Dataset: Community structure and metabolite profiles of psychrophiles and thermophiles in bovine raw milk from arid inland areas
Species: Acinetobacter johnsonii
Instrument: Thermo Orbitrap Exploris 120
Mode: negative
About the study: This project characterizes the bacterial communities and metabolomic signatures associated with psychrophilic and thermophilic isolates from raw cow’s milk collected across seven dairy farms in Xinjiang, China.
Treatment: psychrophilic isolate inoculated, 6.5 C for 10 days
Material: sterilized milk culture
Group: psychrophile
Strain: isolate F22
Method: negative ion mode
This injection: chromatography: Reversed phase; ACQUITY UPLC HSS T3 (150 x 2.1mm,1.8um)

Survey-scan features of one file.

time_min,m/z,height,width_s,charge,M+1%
4.62,129.0561,1.0e5,3,-,-
4.62,315.0219,4.8e4,101,-,-
4.62,330.9994,4.4e4,71,-,-
4.62,348.2401,2.6e4,3,-,-
4.62,239.1297,9.9e3,5,-,-
4.63,309.1717,8.2e4,2,1,22
4.63,118.9273,6.5e4,16,-,-
4.63,244.9089,1.7e4,3,-,-
4.63,335.0528,1.4e4,2,-,-
4.63,348.9720,1.4e4,34,-,-
4.63,241.0397,1.3e4,4,-,-
4.63,454.8838,1.1e4,7,-,-
4.63,642.0943,1.1e4,17,-,-
4.63,118.9666,1.0e4,17,-,-
4.63,269.0425,9.9e3,1,-,-
4.63,223.0291,4.4e4,4,-,-
4.63,255.1608,2.5e4,2,-,-
4.63,223.1345,1.1e4,4,-,-
4.64,196.9848,5.5e4,3,-,-
4.64,593.1324,2.6e4,2,-,-
4.64,145.0147,1.3e4,8,-,-
4.64,184.9733,1.3e4,8,-,-
4.65,199.1346,1.7e4,4,-,-
4.65,209.1189,1.6e4,3,-,-
4.65,131.0911,1.2e4,5,-,-
4.65,225.1140,1.2e4,17,-,-
4.65,131.0718,1.1e4,3,-,-
4.65,278.9080,9.6e3,12,-,-
4.65,497.1689,2.7e4,6,-,-
4.65,194.8970,2.6e4,16,-,-
4.65,261.1173,2.1e4,2,-,-
4.65,316.0004,1.6e4,2,-,-
4.65,173.0558,1.3e4,18,-,-
4.66,215.1659,1.6e4,2,-,-
4.66,421.1881,1.5e4,3,-,-
4.66,337.7976,1.3e4,9,-,-
4.66,213.1501,1.1e4,17,-,-
4.66,351.9583,1.2e4,25,-,-
4.66,233.1554,1.2e4,4,-,-
4.66,152.0358,1.1e4,2,-,-
4.66,382.9893,1.1e4,3,-,-
4.66,419.0516,1.1e4,8,-,-
4.67,183.0498,1.0e4,9,-,-
4.67,587.1106,6.4e4,2,1,24
4.67,117.0197,4.1e4,171,-,-
4.67,130.9840,3.1e4,21,-,-
4.67,276.9199,1.4e4,20,-,-
4.68,248.0807,4.1e4,5,2,39
4.68,320.0430,2.4e4,2,-,-
4.68,255.0905,1.3e4,4,-,-
4.68,140.0358,1.2e4,18,-,-
4.68,521.2196,1.4e4,2,-,-
4.68,439.2171,1.3e4,2,-,-
4.68,298.2478,1.2e4,23,-,-
4.68,330.8398,1.1e4,11,-,-
4.68,135.0456,1.1e4,5,-,-
4.68,141.9215,9.6e3,17,-,-
4.69,311.0756,1.4e4,2,-,-
4.69,196.0409,1.3e4,2,-,-
4.69,832.6099,1.2e4,4,-,-
4.69,194.9215,1.0e4,9,-,-
4.70,135.0316,1.4e4,3,-,-
4.70,198.9549,1.3e4,5,-,-
4.70,138.0564,1.0e4,23,-,-
4.70,394.9766,3.9e4,2,-,-
4.70,194.9159,2.8e4,19,-,-
4.70,159.0668,1.3e4,11,-,-
4.70,260.9422,1.3e4,8,-,-
4.70,150.0024,1.2e4,6,-,-
4.71,309.1716,1.3e5,5,1,20
4.71,257.0701,1.0e5,29,-,-
4.71,118.9273,8.2e4,14,-,-
4.71,330.9804,1.4e4,2,-,-
4.71,171.9475,1.3e4,18,-,-
4.71,321.1020,1.2e4,2,-,-
4.71,408.9188,1.2e4,4,-,-
4.71,269.1320,6.5e4,2,1,18
4.71,391.1078,3.1e4,3,-,-
4.71,467.1426,1.8e4,3,-,-
4.71,167.0354,1.2e4,21,-,-
4.72,407.1570,5.3e4,2,1,36
4.72,361.1640,4.8e4,2,-,-
4.72,351.1352,1.7e4,2,-,-
4.72,268.8692,1.4e4,7,-,-
4.72,386.9419,1.1e4,6,-,-
4.72,209.9348,1.1e4,7,-,-
4.72,183.9893,1.0e4,11,-,-
4.72,136.8633,9.6e3,17,-,-
4.72,331.1503,7.0e4,2,1,23
4.72,423.1346,5.7e4,2,1,18
4.72,587.3614,4.2e4,2,-,-
4.72,411.1130,4.2e4,3,-,-
4.72,467.2301,2.7e4,2,-,-
4.72,270.2082,2.5e4,2,-,-
4.72,312.0958,1.7e4,7,-,-
4.72,272.8935,1.4e4,15,-,-
4.72,163.0617,1.3e4,4,-,-
4.72,127.0403,1.1e4,4,-,-
4.72,271.1557,1.1e4,4,-,-
4.73,220.1467,6.6e4,2,-,-
